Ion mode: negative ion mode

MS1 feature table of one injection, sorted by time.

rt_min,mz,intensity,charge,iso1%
13.18,101.929,9.1e0,-,-
13.18,189.858,5.1e0,-,-
13.18,436.041,3.0e0,-,-
13.20,156.899,1.7e1,-,-
13.20,154.948,7.1e0,-,-
13.21,158.892,1.3e1,-,-
13.21,146.898,1.1e1,-,-
13.23,114.937,9.8e0,-,-
13.23,146.928,9.1e0,-,-
13.26,164.898,1.7e1,-,-
13.26,174.870,1.1e1,-,-
13.26,127.935,6.1e0,-,-
13.30,160.893,1.7e1,-,-
13.30,140.906,1.0e1,-,-
13.30,125.931,6.1e0,-,-
13.31,144.923,2.5e1,-,-
13.33,637.161,8.1e0,-,-
13.35,117.929,2.0e1,-,-
13.37,158.895,1.4e1,-,-
13.37,311.172,1.2e1,-,-
13.38,189.854,9.1e0,-,-
13.38,145.897,7.1e0,-,-
13.42,174.862,1.4e1,-,-
13.42,114.935,7.1e0,-,-
13.43,299.265,7.1e0,-,-
13.45,118.933,6.1e0,-,-
13.47,342.855,1.7e1,-,-
13.47,161.894,1.4e1,-,-
13.47,123.906,6.1e0,-,-
13.50,159.896,2.1e1,-,-
13.50,137.010,1.8e1,-,-
13.52,156.898,1.6e1,-,-
13.55,160.895,1.9e1,-,-
13.55,127.930,7.6e0,-,-
13.57,381.225,1.0e1,-,-
13.57,101.934,9.1e0,-,-
13.59,485.289,2.2e1,-,-
13.59,174.866,1.4e1,-,-
13.60,713.192,1.1e1,-,-
13.62,927.242,5.1e0,-,-
